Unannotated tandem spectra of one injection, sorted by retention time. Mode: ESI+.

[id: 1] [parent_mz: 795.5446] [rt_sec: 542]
#m/z;Rel. Int.
795.545;999
//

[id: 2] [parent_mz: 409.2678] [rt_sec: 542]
#m/z;Rel. Int.
133.085;206
406.763;458
407.263;379
409.263;999
//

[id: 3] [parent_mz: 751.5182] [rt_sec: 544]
#m/z;Rel. Int.
177.113;9
751.517;999
//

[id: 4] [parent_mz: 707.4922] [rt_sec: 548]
#m/z;Rel. Int.
619.432;14
707.491;999
//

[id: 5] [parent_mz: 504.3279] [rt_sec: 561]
#m/z;Rel. Int.
133.086;45
144.075;52
166.090;97
177.112;90
289.162;30
333.190;56
375.200;27
377.215;47
419.224;73
481.267;42
501.373;50
504.327;999
//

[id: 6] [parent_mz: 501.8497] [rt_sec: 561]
#m/z;Rel. Int.
133.085;999
134.093;287
144.076;852
166.090;269
177.111;521
188.102;261
217.108;219
221.138;252
333.190;313
334.195;206
375.193;202
377.215;415
379.225;198
421.239;217
437.241;235
//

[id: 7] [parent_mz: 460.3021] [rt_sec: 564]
#m/z;Rel. Int.
133.085;84
144.079;45
177.113;48
221.141;28
289.163;32
310.280;27
333.189;32
339.325;34
377.215;50
437.235;27
438.247;30
457.319;37
457.793;48
460.301;999
//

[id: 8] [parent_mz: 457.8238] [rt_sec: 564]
#m/z;Rel. Int.
117.091;259
133.086;999
144.077;643
177.112;510
309.280;946
333.189;515
375.199;280
377.213;605
437.235;522
//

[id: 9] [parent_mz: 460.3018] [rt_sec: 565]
#m/z;Rel. Int.
133.087;100
144.077;87
177.110;141
333.185;69
460.301;999
//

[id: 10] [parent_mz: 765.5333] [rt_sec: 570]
#m/z;Rel. Int.
765.533;999
//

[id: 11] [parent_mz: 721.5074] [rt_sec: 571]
#m/z;Rel. Int.
134.090;10
721.507;999
//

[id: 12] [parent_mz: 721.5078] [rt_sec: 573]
#m/z;Rel. Int.
721.245;9
721.508;999
//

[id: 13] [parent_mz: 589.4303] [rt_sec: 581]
#m/z;Rel. Int.
588.705;12
589.430;999
//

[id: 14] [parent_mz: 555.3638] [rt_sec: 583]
#m/z;Rel. Int.
133.085;95
144.075;113
166.087;46
177.113;80
221.138;33
289.162;39
333.188;42
375.199;30
377.220;37
525.299;30
555.361;999
//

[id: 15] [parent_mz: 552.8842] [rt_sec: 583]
#m/z;Rel. Int.
133.086;999
144.077;306
145.073;194
166.089;450
177.111;465
188.105;176
221.134;171
289.166;151
309.196;184
331.167;221
333.189;317
375.195;232
377.217;327
421.244;228
//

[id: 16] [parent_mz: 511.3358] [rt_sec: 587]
#m/z;Rel. Int.
122.064;41
133.084;59
144.078;81
166.091;50
177.112;76
333.187;89
377.215;49
397.273;62
481.263;39
511.334;999
//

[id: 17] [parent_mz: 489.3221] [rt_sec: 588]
#m/z;Rel. Int.
133.086;121
144.077;49
166.087;40
177.113;35
289.157;38
333.188;56
375.186;36
377.216;78
413.285;33
481.266;38
486.804;40
487.360;55
489.321;999
//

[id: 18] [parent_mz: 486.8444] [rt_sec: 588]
#m/z;Rel. Int.
133.085;821
144.078;973
155.096;368
166.089;548
177.112;994
188.102;287
199.098;305
221.138;532
261.131;279
265.169;462
289.160;415
333.190;618
365.342;347
377.212;999
437.237;342
463.236;284
481.258;430
482.256;347
484.433;485
485.339;561
//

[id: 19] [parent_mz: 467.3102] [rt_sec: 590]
#m/z;Rel. Int.
133.085;87
166.088;50
177.109;68
333.191;74
377.217;42
467.308;999
//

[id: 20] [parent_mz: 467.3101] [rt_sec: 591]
#m/z;Rel. Int.
133.085;109
177.115;62
377.216;47
467.309;999
//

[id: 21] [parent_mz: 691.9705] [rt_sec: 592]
#m/z;Rel. Int.
102.068;128
124.079;135
133.086;999
134.088;116
144.077;707
155.099;93
166.089;453
177.113;742
188.102;335
210.116;226
221.139;437
225.261;95
232.123;145
254.145;109
289.163;252
290.163;107
331.176;146
333.186;243
375.203;180
421.247;109
507.292;109
657.360;124
//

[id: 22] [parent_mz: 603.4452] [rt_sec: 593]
#m/z;Rel. Int.
603.445;999
//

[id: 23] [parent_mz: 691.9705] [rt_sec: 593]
#m/z;Rel. Int.
124.077;264
133.085;999
144.077;419
166.088;515
177.111;779
210.117;251
221.145;384
225.257;251
232.132;316
290.167;257
//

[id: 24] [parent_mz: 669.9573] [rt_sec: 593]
#m/z;Rel. Int.
127.146;122
131.069;163
133.085;999
144.076;500
155.094;171
166.089;752
175.099;177
177.113;748
188.103;284
199.092;133
210.115;349
221.139;301
225.258;287
232.129;231
289.161;246
309.193;155
333.186;161
375.202;132
419.224;128
595.335;145
611.330;150
613.347;226
657.365;206
//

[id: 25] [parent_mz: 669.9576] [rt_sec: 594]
#m/z;Rel. Int.
117.092;210
133.087;766
144.075;999
166.090;650
175.094;183
177.112;536
188.103;380
210.113;186
221.140;289
232.130;241
289.165;342
333.185;322
419.214;186
595.318;191
613.344;260
657.356;245
//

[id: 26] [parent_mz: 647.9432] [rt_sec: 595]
#m/z;Rel. Int.
102.067;293
124.079;136
131.067;133
133.086;999
144.077;706
146.097;148
166.090;812
177.113;883
188.103;396
210.119;174
221.140;355
289.162;226
331.169;229
333.189;181
375.197;196
377.212;148
419.228;171
507.274;137
569.303;166
613.340;193
//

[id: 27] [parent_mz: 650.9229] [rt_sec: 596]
#m/z;Rel. Int.
133.086;73
144.077;104
166.087;130
177.114;58
188.100;68
221.137;45
311.291;40
333.185;44
334.215;53
647.474;94
648.480;107
650.924;999
//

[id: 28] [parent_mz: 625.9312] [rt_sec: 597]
#m/z;Rel. Int.
124.081;116
131.070;125
133.085;999
134.087;182
144.078;602
146.094;127
155.099;168
166.090;370
177.112;681
188.103;571
221.141;306
225.256;179
232.124;129
283.175;131
289.165;404
331.172;156
333.191;307
375.197;152
377.213;175
479.238;113
569.316;121
613.347;138
614.343;132
//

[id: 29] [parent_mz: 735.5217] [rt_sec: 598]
#m/z;Rel. Int.
735.523;999
//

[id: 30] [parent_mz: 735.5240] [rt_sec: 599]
#m/z;Rel. Int.
133.087;19
735.522;999
//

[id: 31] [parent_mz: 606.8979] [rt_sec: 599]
#m/z;Rel. Int.
133.085;49
144.077;71
177.111;67
188.101;37
210.117;42
221.142;40
331.173;32
333.193;52
375.197;44
603.441;82
604.446;183
606.897;999
//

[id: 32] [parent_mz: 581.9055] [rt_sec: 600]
#m/z;Rel. Int.
122.061;175
131.069;141
133.087;929
144.078;541
166.089;437
175.095;183
177.113;510
188.102;155
199.133;999
221.138;143
232.125;136
265.161;121
289.164;321
305.152;136
309.192;121
311.295;996
331.174;158
333.186;263
377.211;138
419.217;133
463.259;167
569.316;273
//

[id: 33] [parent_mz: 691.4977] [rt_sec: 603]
#m/z;Rel. Int.
177.110;25
691.497;999
//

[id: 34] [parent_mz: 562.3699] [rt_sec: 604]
#m/z;Rel. Int.
133.087;48
144.076;51
166.086;22
177.111;28
289.162;34
333.192;29
559.418;999
560.422;905
562.368;508
//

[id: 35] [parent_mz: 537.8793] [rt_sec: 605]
#m/z;Rel. Int.
133.088;999
144.077;339
166.092;303
175.095;241
177.112;686
188.103;229
221.140;230
525.297;356
//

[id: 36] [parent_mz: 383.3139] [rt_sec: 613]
#m/z;Rel. Int.
214.251;35
338.377;32
368.387;27
383.315;999
//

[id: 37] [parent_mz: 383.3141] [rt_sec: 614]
#m/z;Rel. Int.
214.251;31
242.282;12
338.378;9
368.379;9
383.314;999
//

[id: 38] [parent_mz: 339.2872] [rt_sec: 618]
#m/z;Rel. Int.
339.287;999
//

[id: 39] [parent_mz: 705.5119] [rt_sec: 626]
#m/z;Rel. Int.
705.513;999
//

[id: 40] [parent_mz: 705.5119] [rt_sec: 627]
#m/z;Rel. Int.
705.512;999
//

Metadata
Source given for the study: Homo sapiens
Instrument: maXis
Sample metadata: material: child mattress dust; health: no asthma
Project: Mattress Dust
